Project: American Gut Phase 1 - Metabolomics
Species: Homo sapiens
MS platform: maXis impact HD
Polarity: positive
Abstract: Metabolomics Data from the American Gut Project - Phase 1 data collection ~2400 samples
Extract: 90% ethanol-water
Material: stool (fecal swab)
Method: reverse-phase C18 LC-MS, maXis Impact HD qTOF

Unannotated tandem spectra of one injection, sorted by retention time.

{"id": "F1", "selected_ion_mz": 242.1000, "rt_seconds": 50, "data": [[91.053, 0.07], [111.042, 0.06], [125.064, 0.09], [131.067, 0.08], [179.062, 0.11], [185.907, 0.06], [217.983, 0.07], [221.958, 0.10], [239.893, 0.11], [242.102, 1.00]]}

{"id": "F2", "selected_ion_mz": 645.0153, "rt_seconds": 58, "data": [[323.179, 0.89], [387.993, 0.67], [394.829, 0.50], [403.853, 0.61], [412.928, 0.56], [416.999, 0.56], [521.807, 0.58], [526.813, 1.00], [531.870, 0.92], [568.321, 0.83]]}

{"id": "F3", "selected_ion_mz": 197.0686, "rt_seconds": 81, "data": [[129.995, 0.08], [140.046, 0.40], [146.008, 0.06], [153.101, 0.06], [155.966, 0.06], [173.985, 0.05], [174.983, 0.08], [190.987, 0.09], [197.069, 1.00]]}

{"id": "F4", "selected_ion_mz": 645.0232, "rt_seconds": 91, "data": [[95.087, 0.55], [199.037, 0.75], [239.991, 0.80], [327.921, 0.42], [360.148, 0.73], [374.163, 0.62], [397.868, 0.68], [432.485, 1.00], [568.243, 0.47], [641.532, 0.65]]}

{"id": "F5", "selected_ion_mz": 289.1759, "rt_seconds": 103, "data": [[144.131, 0.06], [180.885, 0.10], [182.076, 0.09], [189.092, 0.06], [205.919, 0.05], [258.113, 0.07], [270.111, 0.09], [275.127, 0.10], [275.974, 0.11], [289.178, 1.00]]}

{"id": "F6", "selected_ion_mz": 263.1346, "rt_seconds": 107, "data": [[261.130, 1.00], [263.136, 0.39]]}

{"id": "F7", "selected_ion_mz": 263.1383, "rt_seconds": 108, "data": [[261.131, 1.00], [263.136, 0.22]]}

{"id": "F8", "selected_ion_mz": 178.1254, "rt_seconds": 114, "data": [[91.055, 0.20], [100.990, 0.06], [119.048, 0.17], [131.953, 0.10], [132.007, 0.12], [134.984, 0.06], [178.123, 1.00]]}

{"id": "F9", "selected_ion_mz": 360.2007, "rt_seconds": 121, "data": [[102.090, 0.28], [121.038, 0.05], [150.091, 0.06], [174.115, 0.05], [215.132, 0.06], [250.152, 0.06], [253.128, 0.05], [265.015, 0.06], [325.347, 0.07], [360.199, 1.00]]}

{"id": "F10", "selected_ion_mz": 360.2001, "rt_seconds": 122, "data": [[84.081, 0.13], [102.093, 0.16], [109.102, 0.10], [125.068, 0.10], [180.818, 0.12], [276.964, 0.10], [313.714, 0.09], [317.167, 0.09], [337.895, 0.12], [360.199, 1.00]]}

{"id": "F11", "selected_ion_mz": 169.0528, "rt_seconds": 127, "data": [[86.974, 0.28], [123.078, 0.24], [126.044, 0.47], [135.051, 0.32], [139.051, 0.26], [148.055, 0.55], [150.980, 0.30], [152.067, 0.51], [160.059, 0.47], [169.051, 1.00]]}

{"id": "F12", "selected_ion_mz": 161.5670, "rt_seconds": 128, "data": [[100.990, 0.12], [104.035, 0.15], [126.044, 0.23], [127.045, 0.09], [135.054, 0.12], [139.050, 1.00], [143.986, 0.08], [145.015, 0.11], [147.048, 0.09], [148.059, 0.33]]}

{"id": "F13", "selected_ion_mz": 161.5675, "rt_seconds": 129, "data": [[100.025, 0.15], [101.996, 0.16], [119.001, 0.31], [121.970, 0.15], [123.969, 0.20], [126.043, 0.34], [135.060, 0.15], [139.052, 1.00], [145.018, 0.28], [148.055, 0.24]]}

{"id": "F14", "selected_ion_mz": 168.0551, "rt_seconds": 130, "data": [[84.958, 0.10], [117.038, 0.04], [120.029, 0.05], [139.031, 0.05], [139.051, 0.08], [141.058, 0.04], [147.042, 0.04], [148.060, 0.16], [151.096, 0.05], [168.055, 1.00]]}

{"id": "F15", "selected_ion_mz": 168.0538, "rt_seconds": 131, "data": [[79.053, 0.09], [84.959, 0.10], [102.970, 0.07], [126.044, 0.10], [135.049, 0.05], [139.056, 0.13], [147.033, 0.05], [155.021, 0.05], [165.051, 0.05], [168.055, 1.00]]}

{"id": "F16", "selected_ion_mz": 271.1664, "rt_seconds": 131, "data": [[84.082, 0.14], [113.968, 0.11], [115.034, 0.10], [136.077, 0.09], [137.081, 0.10], [156.069, 0.10], [206.992, 0.10], [235.092, 0.09], [246.973, 0.13], [271.163, 1.00]]}

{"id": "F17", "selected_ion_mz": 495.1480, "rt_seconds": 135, "data": [[140.019, 0.07], [156.016, 0.08], [207.117, 0.08], [339.138, 0.08], [341.192, 0.08], [375.199, 0.12], [397.044, 0.07], [426.970, 0.09], [460.104, 0.08], [495.152, 1.00]]}

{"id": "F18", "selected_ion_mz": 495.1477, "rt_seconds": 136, "data": [[169.016, 0.05], [186.084, 0.06], [239.079, 0.08], [288.974, 0.05], [329.080, 0.06], [375.204, 0.09], [390.982, 0.05], [493.164, 0.12], [493.198, 0.06], [495.144, 1.00]]}

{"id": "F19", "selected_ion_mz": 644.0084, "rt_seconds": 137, "data": [[93.071, 0.14], [327.957, 0.10], [343.011, 0.10], [418.158, 0.10], [432.052, 0.12], [523.262, 0.10], [623.165, 0.11], [627.042, 0.14], [641.024, 0.10], [644.008, 1.00]]}

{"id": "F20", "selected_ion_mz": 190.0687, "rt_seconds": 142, "data": [[126.043, 0.03], [139.055, 0.15], [139.867, 0.05], [146.066, 0.06], [148.058, 0.11], [156.070, 0.04], [161.065, 0.30], [165.982, 0.03], [166.978, 0.04], [190.069, 1.00]]}

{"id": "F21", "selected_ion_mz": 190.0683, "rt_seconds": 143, "data": [[78.968, 0.11], [107.050, 0.07], [126.045, 0.26], [127.033, 0.09], [146.040, 0.09], [148.056, 0.08], [152.059, 0.08], [161.065, 0.36], [167.982, 0.09], [190.070, 1.00]]}

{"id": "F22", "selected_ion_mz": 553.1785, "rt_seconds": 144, "data": [[146.104, 0.36], [267.098, 0.62], [371.225, 1.00], [371.941, 0.39], [397.663, 0.42], [431.196, 0.39], [468.879, 0.46], [530.984, 0.47], [539.237, 0.43], [551.328, 0.38]]}

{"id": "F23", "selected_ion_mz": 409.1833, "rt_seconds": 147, "data": [[233.071, 0.01], [240.029, 0.01], [273.034, 0.01], [277.037, 0.01], [287.095, 0.01], [347.160, 0.01], [407.051, 0.01], [407.188, 0.22], [407.668, 0.01], [409.183, 1.00]]}

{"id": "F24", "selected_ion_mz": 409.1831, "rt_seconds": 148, "data": [[349.184, 0.12], [407.190, 0.94], [409.183, 1.00]]}

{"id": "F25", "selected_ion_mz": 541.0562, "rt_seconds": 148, "data": [[156.012, 0.48], [157.015, 0.04], [271.031, 1.00], [272.035, 0.16], [273.026, 0.09]]}

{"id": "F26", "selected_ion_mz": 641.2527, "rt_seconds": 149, "data": [[89.059, 0.15], [133.086, 0.18], [156.012, 0.08], [177.113, 0.09], [271.033, 0.11], [371.227, 1.00], [372.232, 0.18], [373.230, 0.03]]}

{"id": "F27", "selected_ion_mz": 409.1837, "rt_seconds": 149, "data": [[349.183, 0.11], [407.189, 1.00], [409.186, 0.10]]}

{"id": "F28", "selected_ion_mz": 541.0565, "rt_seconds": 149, "data": [[156.012, 0.51], [157.012, 0.04], [271.032, 1.00], [272.034, 0.12], [273.029, 0.10]]}

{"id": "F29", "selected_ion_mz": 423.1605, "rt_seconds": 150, "data": [[207.054, 0.03], [251.083, 0.03], [321.124, 0.04], [363.163, 0.11], [421.169, 1.00], [423.162, 0.87]]}

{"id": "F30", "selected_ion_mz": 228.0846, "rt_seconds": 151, "data": [[154.065, 0.09], [181.076, 0.46], [182.083, 0.05], [199.087, 1.00], [200.090, 0.11], [209.072, 0.10], [228.086, 0.22]]}

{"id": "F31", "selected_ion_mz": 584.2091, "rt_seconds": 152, "data": [[137.103, 0.23], [191.048, 0.25], [263.102, 0.25], [446.100, 0.25], [453.986, 0.28], [463.259, 0.52], [484.260, 0.25], [561.193, 0.23], [581.428, 0.25], [584.204, 1.00]]}

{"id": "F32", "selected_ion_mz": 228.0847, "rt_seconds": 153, "data": [[154.065, 0.15], [155.066, 0.08], [174.072, 0.04], [181.077, 0.56], [182.081, 0.08], [199.086, 1.00], [200.089, 0.25], [204.056, 0.04], [209.072, 0.18], [228.083, 0.10]]}

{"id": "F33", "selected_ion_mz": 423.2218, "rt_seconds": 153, "data": [[363.161, 0.09], [421.169, 1.00], [423.221, 0.44]]}

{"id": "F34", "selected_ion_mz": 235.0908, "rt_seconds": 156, "data": [[138.036, 0.09], [146.041, 0.13], [147.035, 0.12], [160.046, 0.17], [161.067, 0.13], [183.078, 0.17], [204.076, 0.09], [205.095, 0.18], [233.068, 0.10], [235.092, 1.00]]}

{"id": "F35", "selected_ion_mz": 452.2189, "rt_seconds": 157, "data": [[393.209, 0.46], [394.214, 0.07], [452.219, 1.00]]}

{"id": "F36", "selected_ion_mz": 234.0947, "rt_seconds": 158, "data": [[126.045, 0.08], [127.056, 0.09], [148.056, 0.16], [152.064, 0.08], [182.057, 0.08], [183.078, 0.42], [203.071, 0.09], [205.090, 0.23], [207.057, 0.10], [234.096, 1.00]]}

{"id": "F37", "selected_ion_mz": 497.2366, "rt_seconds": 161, "data": [[207.048, 0.01], [285.080, 0.01], [331.167, 0.01], [436.345, 0.01], [446.115, 0.01], [449.007, 0.01], [455.263, 0.01], [479.201, 0.01], [495.241, 0.15], [497.237, 1.00]]}

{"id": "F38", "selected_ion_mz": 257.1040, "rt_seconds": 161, "data": [[89.062, 0.13], [138.035, 0.12], [147.040, 0.44], [160.048, 0.24], [179.003, 0.15], [204.075, 0.12], [205.019, 0.13], [235.089, 0.16], [249.043, 0.13], [257.104, 1.00]]}

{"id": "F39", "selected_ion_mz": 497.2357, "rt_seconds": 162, "data": [[437.236, 0.08], [495.241, 1.00], [497.239, 0.44]]}

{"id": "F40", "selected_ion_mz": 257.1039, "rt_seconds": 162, "data": [[138.032, 0.13], [147.038, 0.30], [160.047, 0.13], [161.068, 0.14], [182.061, 0.24], [183.078, 0.13], [204.074, 0.38], [205.016, 0.26], [235.093, 0.18], [257.102, 1.00]]}

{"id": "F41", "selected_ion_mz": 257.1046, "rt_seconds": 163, "data": [[139.056, 0.26], [146.040, 0.28], [160.044, 0.22], [161.062, 0.59], [168.055, 0.39], [179.003, 0.26], [204.073, 0.28], [205.091, 1.00], [227.105, 0.33], [257.107, 0.81]]}

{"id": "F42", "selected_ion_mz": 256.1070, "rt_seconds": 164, "data": [[138.034, 0.13], [139.052, 0.12], [146.040, 0.11], [159.049, 0.15], [161.068, 0.11], [183.077, 0.22], [189.044, 0.18], [205.092, 0.31], [207.054, 0.14], [256.108, 1.00]]}

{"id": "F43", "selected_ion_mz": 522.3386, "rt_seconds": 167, "data": [[89.059, 0.42], [133.086, 0.44], [177.113, 0.22], [221.139, 0.08], [265.164, 0.04], [503.306, 1.00], [504.309, 0.22], [505.312, 0.06], [520.333, 0.87], [522.337, 0.05]]}

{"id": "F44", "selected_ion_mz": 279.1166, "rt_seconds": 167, "data": [[89.060, 0.12], [138.034, 0.21], [147.038, 0.47], [160.046, 0.37], [161.044, 0.12], [182.060, 0.25], [204.069, 0.18], [205.016, 0.39], [249.043, 0.15], [279.116, 1.00]]}

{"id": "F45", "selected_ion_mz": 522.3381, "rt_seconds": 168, "data": [[89.059, 0.42], [133.086, 0.45], [177.112, 0.20], [221.138, 0.07], [265.165, 0.05], [503.306, 1.00], [504.310, 0.23], [505.311, 0.05], [520.333, 0.90], [522.338, 0.05]]}

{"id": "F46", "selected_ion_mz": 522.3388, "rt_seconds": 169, "data": [[89.059, 0.37], [133.086, 0.40], [177.112, 0.22], [221.139, 0.08], [265.165, 0.05], [503.306, 1.00], [504.310, 0.23], [505.311, 0.05], [520.333, 0.92], [522.338, 0.05]]}

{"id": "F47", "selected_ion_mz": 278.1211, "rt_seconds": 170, "data": [[89.059, 0.11], [132.960, 0.09], [168.053, 0.23], [182.063, 0.10], [183.075, 0.13], [196.085, 0.28], [218.101, 0.12], [227.104, 0.45], [249.090, 0.09], [278.123, 1.00]]}

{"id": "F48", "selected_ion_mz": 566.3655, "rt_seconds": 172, "data": [[89.059, 0.31], [133.086, 0.33], [177.112, 0.15], [221.139, 0.05], [265.164, 0.03], [547.333, 0.68], [548.336, 0.16], [549.339, 0.04], [564.359, 1.00], [566.364, 0.06]]}

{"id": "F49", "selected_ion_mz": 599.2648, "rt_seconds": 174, "data": [[170.066, 0.04], [277.101, 0.06], [293.143, 0.05], [334.159, 0.04], [512.212, 0.07], [539.265, 0.14], [540.270, 0.10], [595.973, 0.05], [597.274, 0.89], [599.267, 1.00]]}

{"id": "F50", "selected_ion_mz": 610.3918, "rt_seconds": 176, "data": [[89.060, 0.25], [133.086, 0.27], [177.113, 0.11], [221.139, 0.04], [591.359, 0.46], [592.362, 0.13], [608.386, 1.00], [610.390, 0.07]]}

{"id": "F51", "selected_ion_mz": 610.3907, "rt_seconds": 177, "data": [[89.060, 0.27], [133.086, 0.27], [177.112, 0.11], [221.139, 0.04], [591.359, 0.45], [592.362, 0.13], [593.363, 0.03], [608.385, 1.00], [610.392, 0.07]]}

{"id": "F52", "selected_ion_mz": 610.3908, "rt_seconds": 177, "data": [[89.059, 0.16], [133.086, 0.20], [177.113, 0.10], [221.138, 0.03], [591.358, 0.44], [592.362, 0.13], [593.363, 0.03], [608.386, 1.00], [610.390, 0.07]]}

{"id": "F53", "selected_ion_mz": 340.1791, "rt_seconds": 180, "data": [[89.060, 0.02], [144.079, 0.01], [166.093, 0.01], [177.111, 0.01], [188.099, 0.01], [211.121, 0.01], [329.683, 0.01], [338.170, 0.02], [338.672, 0.01], [340.179, 1.00]]}

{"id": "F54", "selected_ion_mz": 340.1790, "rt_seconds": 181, "data": [[89.060, 0.02], [133.086, 0.01], [144.075, 0.02], [166.091, 0.01], [188.106, 0.02], [189.104, 0.01], [193.068, 0.01], [337.679, 0.01], [338.172, 0.03], [340.179, 1.00]]}

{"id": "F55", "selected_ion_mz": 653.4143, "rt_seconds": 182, "data": [[87.043, 0.05], [89.059, 0.48], [133.086, 0.55], [177.113, 0.24], [221.138, 0.06], [265.165, 0.04], [635.385, 1.00], [636.388, 0.32], [637.391, 0.06], [653.416, 0.98]]}

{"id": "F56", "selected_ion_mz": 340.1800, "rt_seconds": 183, "data": [[111.074, 0.01], [133.091, 0.02], [166.017, 0.01], [166.091, 0.02], [177.109, 0.02], [185.076, 0.01], [242.132, 0.01], [298.157, 0.01], [338.169, 0.03], [340.179, 1.00]]}

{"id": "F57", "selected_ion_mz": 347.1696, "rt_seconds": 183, "data": [[89.064, 0.05], [112.019, 0.02], [133.088, 0.05], [147.036, 0.02], [147.048, 0.03], [239.179, 0.03], [295.093, 0.04], [345.169, 0.08], [345.663, 0.03], [347.170, 1.00]]}

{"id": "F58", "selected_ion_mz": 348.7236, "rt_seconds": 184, "data": [[89.059, 1.00], [124.081, 0.16], [133.086, 0.88], [144.078, 0.22], [155.099, 0.26], [166.091, 0.23], [177.112, 0.54], [199.123, 0.13], [221.140, 0.15], [340.206, 0.11]]}

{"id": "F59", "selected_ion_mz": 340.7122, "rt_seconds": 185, "data": [[80.054, 0.16], [89.060, 1.00], [102.067, 0.18], [124.081, 0.17], [133.086, 0.88], [146.094, 0.10], [155.099, 0.28], [177.112, 0.43], [199.126, 0.08], [221.138, 0.08]]}

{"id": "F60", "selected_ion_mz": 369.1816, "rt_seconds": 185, "data": [[147.041, 0.14], [160.045, 0.12], [177.114, 0.13], [182.059, 0.10], [249.047, 0.09], [257.107, 0.08], [337.092, 0.08], [367.176, 0.32], [367.674, 0.14], [369.185, 1.00]]}

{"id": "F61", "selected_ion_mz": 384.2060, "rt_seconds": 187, "data": [[89.059, 0.12], [133.086, 0.05], [144.078, 0.05], [166.090, 0.04], [177.112, 0.03], [188.105, 0.05], [232.128, 0.03], [373.214, 0.03], [373.716, 0.03], [384.205, 1.00]]}

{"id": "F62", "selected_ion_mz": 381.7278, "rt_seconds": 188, "data": [[89.060, 1.00], [133.086, 0.63], [144.078, 0.46], [166.091, 0.47], [177.113, 0.41], [188.103, 0.42], [210.117, 0.31], [232.131, 0.20], [373.216, 0.52], [373.719, 0.20]]}

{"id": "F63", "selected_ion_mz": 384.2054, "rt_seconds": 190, "data": [[89.060, 0.14], [133.087, 0.07], [144.079, 0.03], [166.093, 0.08], [188.104, 0.04], [210.117, 0.07], [232.130, 0.03], [373.212, 0.03], [373.720, 0.05], [384.206, 1.00]]}

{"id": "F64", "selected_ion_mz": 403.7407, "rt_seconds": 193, "data": [[89.059, 1.00], [133.086, 0.59], [144.079, 0.24], [166.091, 0.31], [177.112, 0.36], [188.104, 0.35], [221.139, 0.18], [232.129, 0.24], [384.238, 0.19], [395.226, 0.48]]}

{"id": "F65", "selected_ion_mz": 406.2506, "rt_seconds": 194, "data": [[80.054, 0.12], [87.043, 0.08], [89.059, 0.90], [102.068, 0.16], [124.081, 0.22], [133.086, 1.00], [155.100, 0.34], [177.112, 0.57], [199.128, 0.16], [221.139, 0.18]]}

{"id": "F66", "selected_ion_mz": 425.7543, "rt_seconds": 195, "data": [[89.060, 1.00], [133.086, 0.67], [144.078, 0.37], [166.089, 0.36], [177.114, 0.27], [188.103, 0.46], [210.115, 0.39], [232.131, 0.20], [417.242, 0.67], [417.742, 0.19]]}

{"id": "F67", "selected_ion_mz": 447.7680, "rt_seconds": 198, "data": [[89.059, 1.00], [133.086, 0.90], [144.078, 0.36], [166.092, 0.21], [177.112, 0.44], [188.104, 0.41], [210.119, 0.44], [232.131, 0.26], [439.255, 0.63], [439.754, 0.35]]}

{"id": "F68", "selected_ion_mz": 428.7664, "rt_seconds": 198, "data": [[80.054, 0.17], [89.059, 0.97], [102.067, 0.16], [124.080, 0.31], [133.086, 1.00], [134.088, 0.12], [155.100, 0.19], [177.113, 0.84], [199.125, 0.23], [221.142, 0.20]]}

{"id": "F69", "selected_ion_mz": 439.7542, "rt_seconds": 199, "data": [[87.041, 0.12], [89.060, 1.00], [102.070, 0.20], [122.065, 0.13], [133.085, 0.49], [144.072, 0.18], [166.089, 0.19], [177.110, 0.46], [188.101, 0.26], [437.238, 0.22]]}

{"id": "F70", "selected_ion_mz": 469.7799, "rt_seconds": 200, "data": [[89.059, 0.84], [133.085, 1.00], [166.093, 0.40], [177.112, 0.45], [188.104, 0.32], [232.130, 0.37], [254.142, 0.31], [458.790, 0.41], [461.271, 0.55], [461.764, 0.32]]}

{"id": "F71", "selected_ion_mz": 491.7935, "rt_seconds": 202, "data": [[89.060, 1.00], [133.087, 0.61], [144.078, 0.39], [166.091, 0.31], [177.111, 0.36], [232.129, 0.33], [254.146, 0.24], [472.295, 0.22], [483.282, 0.64], [483.785, 0.50]]}

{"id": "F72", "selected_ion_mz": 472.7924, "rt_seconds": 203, "data": [[80.055, 0.15], [87.043, 0.13], [89.060, 0.69], [102.067, 0.19], [133.085, 1.00], [155.101, 0.12], [168.106, 0.10], [177.112, 0.57], [221.137, 0.14], [243.152, 0.17]]}

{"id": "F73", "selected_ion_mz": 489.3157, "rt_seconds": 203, "data": [[89.060, 0.63], [133.088, 0.64], [144.078, 0.29], [166.089, 0.28], [177.110, 0.61], [254.141, 0.33], [483.278, 0.51], [487.224, 0.26], [487.263, 1.00], [487.758, 0.30]]}

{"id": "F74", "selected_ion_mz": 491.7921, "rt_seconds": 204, "data": [[89.058, 0.75], [133.086, 1.00], [166.090, 0.38], [177.112, 0.65], [188.104, 0.40], [210.116, 0.37], [243.155, 0.19], [483.280, 0.50], [484.281, 0.19], [491.792, 0.35]]}

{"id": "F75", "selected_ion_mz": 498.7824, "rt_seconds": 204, "data": [[89.062, 0.48], [103.037, 0.22], [117.086, 0.20], [131.070, 0.23], [133.086, 1.00], [166.089, 0.23], [177.110, 0.30], [495.779, 0.31], [497.194, 0.25], [498.786, 0.34]]}

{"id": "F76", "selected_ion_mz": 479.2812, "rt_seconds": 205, "data": [[80.055, 0.34], [89.059, 0.78], [131.072, 0.20], [133.085, 1.00], [155.098, 0.28], [177.114, 0.52], [178.116, 0.21], [221.137, 0.25], [265.169, 0.20], [417.809, 0.16]]}

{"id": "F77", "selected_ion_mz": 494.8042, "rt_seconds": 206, "data": [[89.059, 1.00], [133.085, 0.75], [155.098, 0.16], [177.111, 0.46], [178.113, 0.11], [199.126, 0.18], [221.139, 0.17], [239.149, 0.11], [243.153, 0.20], [265.167, 0.13]]}

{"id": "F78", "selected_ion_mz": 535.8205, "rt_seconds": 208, "data": [[89.058, 0.40], [133.087, 1.00], [177.113, 0.34], [221.144, 0.51], [254.143, 0.32], [320.186, 0.23], [524.833, 0.26], [527.306, 0.69], [527.807, 0.49], [535.819, 0.44]]}

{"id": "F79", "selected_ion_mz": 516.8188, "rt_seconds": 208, "data": [[80.055, 0.10], [87.046, 0.08], [89.059, 0.40], [131.069, 0.10], [133.086, 1.00], [155.100, 0.31], [177.114, 0.24], [178.114, 0.08], [221.141, 0.09], [309.188, 0.11]]}

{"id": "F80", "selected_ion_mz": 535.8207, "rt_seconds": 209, "data": [[89.059, 1.00], [133.085, 0.67], [155.100, 0.23], [166.088, 0.35], [177.113, 0.54], [221.140, 0.34], [232.132, 0.27], [527.310, 0.25], [527.806, 0.29], [535.824, 0.28]]}

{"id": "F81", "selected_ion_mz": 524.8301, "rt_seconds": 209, "data": [[87.042, 0.14], [89.058, 0.66], [113.062, 0.12], [133.086, 1.00], [177.111, 0.39], [188.104, 0.14], [221.137, 0.14], [239.117, 0.14], [243.119, 0.15], [523.266, 0.21]]}

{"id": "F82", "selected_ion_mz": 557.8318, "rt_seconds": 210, "data": [[89.060, 0.89], [133.086, 0.94], [188.106, 0.51], [221.136, 0.38], [232.131, 0.45], [546.845, 0.41], [547.350, 0.42], [549.319, 0.99], [549.820, 0.87], [557.835, 1.00]]}

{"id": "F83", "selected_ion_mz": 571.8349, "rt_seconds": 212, "data": [[89.059, 1.00], [133.085, 0.52], [166.092, 0.37], [177.111, 0.56], [188.101, 0.20], [210.114, 0.21], [232.130, 0.24], [254.146, 0.27], [298.166, 0.19], [327.195, 0.18]]}

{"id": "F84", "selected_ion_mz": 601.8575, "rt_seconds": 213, "data": [[89.058, 0.47], [133.086, 0.38], [177.113, 0.18], [188.104, 0.32], [221.135, 0.15], [591.860, 0.15], [593.347, 0.31], [593.840, 0.22], [599.382, 0.20], [601.862, 1.00]]}

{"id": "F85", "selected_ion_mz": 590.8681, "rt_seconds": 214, "data": [[89.059, 1.00], [133.084, 0.54], [144.078, 0.19], [166.089, 0.16], [177.113, 0.78], [197.112, 0.22], [221.139, 0.36], [276.158, 0.16], [589.310, 0.30], [590.868, 0.39]]}

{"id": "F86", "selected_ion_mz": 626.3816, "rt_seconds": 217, "data": [[89.057, 0.06], [133.087, 0.16], [155.100, 0.09], [177.111, 0.18], [244.928, 0.06], [456.990, 0.06], [622.029, 0.06], [623.033, 1.00], [624.033, 0.27], [624.369, 0.06]]}

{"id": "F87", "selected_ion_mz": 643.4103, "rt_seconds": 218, "data": [[89.060, 1.00], [133.085, 0.69], [144.078, 0.41], [221.137, 0.40], [296.174, 0.27], [634.898, 0.40], [637.385, 0.58], [637.871, 0.27], [638.901, 0.32], [643.418, 0.53]]}

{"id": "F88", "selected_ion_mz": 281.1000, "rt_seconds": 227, "data": [[75.941, 0.08], [97.099, 0.05], [151.097, 0.06], [175.120, 0.06], [195.059, 0.16], [205.039, 0.06], [210.013, 0.07], [233.121, 0.06], [279.159, 0.07], [281.100, 1.00]]}

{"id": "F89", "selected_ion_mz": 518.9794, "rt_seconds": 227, "data": [[124.080, 0.30], [133.087, 1.00], [155.098, 0.35], [177.112, 0.25], [209.127, 0.35], [248.110, 0.27], [253.198, 0.26], [332.080, 0.31], [441.229, 0.25], [517.157, 0.33]]}

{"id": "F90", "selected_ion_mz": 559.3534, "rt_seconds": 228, "data": [[89.059, 0.12], [197.118, 0.08], [215.129, 1.00], [216.132, 0.11], [259.156, 0.19], [303.182, 0.07], [523.313, 0.18], [541.324, 0.38], [542.331, 0.12], [559.355, 0.15]]}

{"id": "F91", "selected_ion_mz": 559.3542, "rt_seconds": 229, "data": [[133.084, 0.11], [215.129, 1.00], [216.133, 0.15], [259.155, 0.23], [303.181, 0.09], [347.207, 0.07], [523.311, 0.18], [524.318, 0.09], [541.321, 0.21], [559.353, 0.11]]}

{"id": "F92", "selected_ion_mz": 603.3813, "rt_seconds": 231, "data": [[89.059, 0.08], [125.095, 0.10], [215.127, 1.00], [241.145, 0.07], [259.156, 0.10], [303.179, 0.10], [567.339, 0.16], [585.344, 0.25], [586.357, 0.08], [603.383, 0.23]]}

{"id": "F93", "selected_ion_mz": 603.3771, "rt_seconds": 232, "data": [[133.086, 0.12], [215.128, 1.00], [216.132, 0.26], [259.156, 0.16], [303.180, 0.20], [347.207, 0.11], [391.231, 0.10], [567.338, 0.22], [585.348, 0.16], [603.385, 0.16]]}

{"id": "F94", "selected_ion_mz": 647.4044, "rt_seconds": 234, "data": [[89.058, 0.11], [133.086, 0.10], [215.128, 1.00], [216.134, 0.18], [259.155, 0.13], [303.181, 0.13], [347.210, 0.07], [611.364, 0.09], [629.372, 0.26], [647.410, 0.44]]}

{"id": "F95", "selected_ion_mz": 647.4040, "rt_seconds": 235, "data": [[117.088, 0.08], [133.085, 0.26], [215.129, 1.00], [216.132, 0.20], [304.191, 0.07], [611.361, 0.18], [629.375, 0.15], [630.372, 0.11], [645.284, 0.07], [647.405, 0.51]]}

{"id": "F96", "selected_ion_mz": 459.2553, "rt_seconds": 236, "data": [[87.045, 0.19], [102.068, 0.10], [132.079, 0.09], [177.169, 0.09], [199.139, 0.10], [201.239, 0.11], [297.082, 0.10], [304.178, 0.11], [425.260, 0.09], [459.259, 1.00]]}

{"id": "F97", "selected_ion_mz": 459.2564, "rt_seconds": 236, "data": [[89.059, 0.08], [135.113, 0.07], [179.083, 0.06], [203.040, 0.07], [232.134, 0.07], [362.095, 0.07], [381.197, 0.09], [442.302, 0.09], [449.134, 0.08], [459.257, 1.00]]}

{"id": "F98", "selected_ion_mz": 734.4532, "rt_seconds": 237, "data": [[89.060, 0.25], [133.085, 0.09], [215.127, 0.86], [216.132, 0.25], [259.156, 0.22], [303.179, 0.13], [391.239, 0.07], [570.632, 0.07], [699.419, 0.08], [734.447, 1.00]]}

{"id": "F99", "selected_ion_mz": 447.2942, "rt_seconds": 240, "data": [[128.075, 0.06], [137.039, 0.06], [193.096, 0.05], [208.141, 0.07], [251.085, 0.05], [428.315, 0.35], [429.315, 0.11], [430.336, 0.10], [445.168, 0.05], [447.291, 1.00]]}

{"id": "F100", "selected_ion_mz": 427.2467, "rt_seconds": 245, "data": [[172.995, 0.06], [215.131, 0.06], [237.115, 0.06], [305.143, 0.10], [309.261, 0.07], [343.981, 0.05], [425.182, 0.06], [425.226, 0.08], [425.303, 0.06], [427.250, 1.00]]}
